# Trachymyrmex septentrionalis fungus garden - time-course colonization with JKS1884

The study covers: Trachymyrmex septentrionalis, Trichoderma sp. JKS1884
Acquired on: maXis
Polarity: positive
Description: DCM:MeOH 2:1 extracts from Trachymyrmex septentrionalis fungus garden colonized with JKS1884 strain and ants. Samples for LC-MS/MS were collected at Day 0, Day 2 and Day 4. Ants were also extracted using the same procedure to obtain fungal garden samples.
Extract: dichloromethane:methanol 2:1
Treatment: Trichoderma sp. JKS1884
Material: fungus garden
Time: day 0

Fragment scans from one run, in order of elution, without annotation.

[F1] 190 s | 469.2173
strong (>30%): 133.0506 197.1296 276.1437
medium (5-30%): 98.1006 116.0710 144.1054 196.1466 214.1555 215.1412 224.1444 225.1182 229.1580 230.1496 242.1492 258.1349 277.1529 355.2332
weak (<5%): 159.1003 269.1539

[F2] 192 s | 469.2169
strong (>30%): 133.0514 276.1431
medium (5-30%): 98.1000 116.0734 117.0745 124.0139 134.0557 144.1054 159.1222 190.1044 197.1271 223.1505 226.1165 230.1422 242.1504 258.1333 259.1434 275.0990 277.1475 291.1669 292.2082 467.2385

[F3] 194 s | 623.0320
strong (>30%): 477.9879 540.0054 558.0165 623.0320
medium (5-30%): 289.9428 331.9527 351.9587 393.9698 413.9755 415.9724 455.9873 457.9809 475.9933 541.0088
weak (<5%): 269.9370 287.9467 290.9272 353.9545 373.9645 395.9643 478.9881

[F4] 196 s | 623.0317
strong (>30%): 477.9879 540.0056 558.0157 623.0316
medium (5-30%): 289.9430 331.9534 351.9599 393.9696 413.9754 415.9718 455.9862 457.9843 475.9933 541.0079
weak (<5%): 287.9485 290.9282 329.9574 353.9551 373.9626

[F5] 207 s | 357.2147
strong (>30%): 202.1065 216.1232
medium (5-30%): 99.0425 115.0415 123.1194 143.0942 144.0680 145.0981 159.0663 159.1195 167.1043 176.0952 184.0974 185.1145 193.0849 200.1546 203.1041 217.1252 228.1316 255.1745 256.2196 305.1390

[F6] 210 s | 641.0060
strong (>30%): 347.1813
medium (5-30%): 277.1797 348.1820 602.0264
weak (<5%): 349.1914

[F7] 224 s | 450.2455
strong (>30%): 432.2335 450.2460
medium (5-30%): 114.1031 137.0622 149.0646 241.0977 375.2079 414.2206 433.2335
weak (<5%): 98.0266 145.1007 181.0519 185.1386 187.1456 199.0811 206.0517 233.1641 237.1306 244.1056 293.2003 319.1539 392.2272

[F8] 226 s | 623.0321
strong (>30%): 477.9890 540.0056 558.0170 623.0327
medium (5-30%): 289.9428 331.9534 351.9590 393.9705 413.9763 415.9727 455.9868 457.9839 475.9933 541.0095
weak (<5%): 269.9364 290.9278 291.9378 329.9578 353.9544 373.9625 395.9664 559.0192

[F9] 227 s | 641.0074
strong (>30%): 602.0191
medium (5-30%): 132.1115 184.0445 216.0680 223.1666 233.0282 243.1559 300.0774 331.1436 337.2202 360.1655 361.1606 369.1566 378.2083 389.1899 518.0035 538.0070 539.9531 589.3400 605.0193 622.0261 641.0093

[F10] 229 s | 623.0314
strong (>30%): 477.9887 540.0060 558.0161 623.0323
medium (5-30%): 289.9423 331.9537 351.9576 353.9543 393.9708 413.9750 415.9709 455.9865 457.9831 475.9921 541.0082
weak (<5%): 269.9364 287.9464 329.9563 395.9667 478.9882 559.0177

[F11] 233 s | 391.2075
strong (>30%): 389.1922 391.2075
medium (5-30%): 99.0463 111.0844 145.1033 157.0990 171.1189 173.1364 175.1494 178.0522 194.9650 202.1118 208.1033 222.0417 232.1012 247.9299 258.9796 260.0858 281.1502 347.1888 362.2331 371.1757

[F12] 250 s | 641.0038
strong (>30%): 602.0217 603.0170 641.0021
medium (5-30%): 131.0873 177.0537 201.1032 220.1774 233.0480 255.1580 273.1116 275.1161 291.1906 298.1725 303.0445 304.0594 353.0099 361.2374 387.1791 390.1863 413.1887 540.0161 638.9667

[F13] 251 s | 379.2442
strong (>30%): 379.2442
medium (5-30%): 119.0805 133.1057 147.0430 147.1145 151.0769 173.0994 173.1320 177.1289 187.0756 201.0932 201.1355 202.1037 215.1160 220.0954 221.1155 223.1458 231.1395 257.0733 259.1678 361.1552 377.1533

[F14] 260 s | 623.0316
strong (>30%): 477.9882 540.0052 558.0164 623.0314
medium (5-30%): 289.9427 331.9542 351.9601 393.9690 413.9764 415.9727 455.9865 457.9836 475.9924 478.9867 541.0082
weak (<5%): 269.9375 287.9482 291.9371 329.9578 353.9553 395.9656 559.0187

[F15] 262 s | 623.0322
strong (>30%): 477.9879 540.0057 558.0163 623.0314
medium (5-30%): 289.9429 331.9538 351.9600 353.9550 393.9690 413.9771 415.9721 455.9868 457.9845 475.9926 478.9869 541.0070
weak (<5%): 395.9653

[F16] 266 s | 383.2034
strong (>30%): 210.0874
medium (5-30%): 123.1208 127.0766 138.0644 147.1213 151.0725 153.0525 171.1256 179.0661 183.1212 193.0822 195.0964 211.0885 239.0818 245.0430 272.0739 295.1127 301.2228 317.1906 331.2269 343.1983 381.2029

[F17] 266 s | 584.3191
strong (>30%): 184.0733
medium (5-30%): 104.1097 185.0753 424.2070 558.0156
weak (<5%): 256.0962 312.1237

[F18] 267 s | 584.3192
strong (>30%): 184.0727 558.0162
medium (5-30%): 104.1102 105.0732 123.0406 125.0016 125.0571 149.0995 151.0818 249.1118 312.1168 423.2499 424.2119 425.2072 455.9889 462.2274 475.9975 496.2198 559.0251 584.3214
weak (<5%): 285.1577 412.9937

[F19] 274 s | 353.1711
strong (>30%): 353.1703
medium (5-30%): 133.0641 135.1235 147.1170 149.1095 159.1148 161.1335 168.0974 173.1335 177.1604 183.1175 187.1157 189.1277 190.1456 193.1282 195.1011 213.1657 243.2113 271.2048 275.2004 287.2057 289.2097

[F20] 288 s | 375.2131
strong (>30%): 375.2102
medium (5-30%): 131.0882 143.0618 153.1423 159.1121 183.0796 187.0836 188.0770 189.1698 190.1642 191.1152 199.0787 202.1639 203.1028 219.0963 245.1144 263.0729 269.1613 274.2316 331.2246 357.1958 373.2135

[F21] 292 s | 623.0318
strong (>30%): 477.9896 540.0058 558.0165 623.0314
medium (5-30%): 289.9439 331.9535 351.9596 353.9541 393.9695 413.9764 415.9725 455.9874 457.9832 475.9937 478.9891 541.0081
weak (<5%): 125.9931 290.9282 291.9385 311.9472 395.9682 559.0204

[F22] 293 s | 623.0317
strong (>30%): 477.9888 540.0057 558.0167 623.0317
medium (5-30%): 289.9424 331.9527 351.9596 393.9708 413.9758 415.9717 455.9858 457.9832 475.9942 478.9893 541.0086
weak (<5%): 291.9381 333.9496 353.9559 373.9638

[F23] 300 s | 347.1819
strong (>30%): 347.1803
medium (5-30%): 96.0856 97.1048 98.0674 102.9690 119.0863 121.0679 131.0895 138.0871 139.0971 145.0468 159.1139 164.1166 192.9590 205.0777 207.0953 229.0510 247.0832 249.0208 273.1588 276.0582 329.1740

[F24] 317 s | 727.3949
strong (>30%): 229.0738 247.0856 273.1010
medium (5-30%): 211.0651 215.0602 217.0758 227.0590 231.0902 233.0693 239.0577 241.0735 248.0869 255.0921 257.0692 257.1052 259.0858 271.0848 275.0780 283.0843 285.1007 349.1668 383.1769

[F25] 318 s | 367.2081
strong (>30%): 207.0992
medium (5-30%): 208.1035 221.1144 224.1282 246.1213 279.1216 333.2028
weak (<5%): 205.1240 242.1387

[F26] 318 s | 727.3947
strong (>30%): 229.0753 247.0853 259.0851 273.1013
medium (5-30%): 203.0569 211.0647 215.0603 217.0757 231.0909 233.0684 241.0742 245.0663 248.0862 255.0925 257.0683 257.1056 265.0740 271.0874 283.0853 347.1507 367.1761 383.1796

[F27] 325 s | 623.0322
strong (>30%): 477.9887 540.0062 558.0174 623.0324
medium (5-30%): 331.9541 351.9588 393.9701 413.9779 415.9719 455.9881 457.9836 475.9933 478.9876 541.0090
weak (<5%): 289.9443 291.9400 353.9565

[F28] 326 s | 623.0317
strong (>30%): 477.9883 540.0055 558.0168 623.0315
medium (5-30%): 289.9436 331.9527 351.9591 393.9697 395.9658 413.9764 415.9722 455.9873 457.9827 475.9936 478.9893 541.0098
weak (<5%): 125.9932 287.9485 291.9392 329.9573 353.9544 373.9625

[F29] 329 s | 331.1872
strong (>30%): 331.1860
medium (5-30%): 95.0919 109.0688 117.0690 130.0853 133.1055 135.1161 139.0726 146.9993 151.1508 171.1013 181.1304 191.0703 195.1457 202.1116 211.1676 216.1227 249.0791 264.1304 277.2152 291.1520 329.1934

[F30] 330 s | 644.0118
strong (>30%): 331.1891 335.2181
medium (5-30%): 211.1313 336.2204 602.0218 644.0090
weak (<5%): 249.1664 373.1953 562.0052
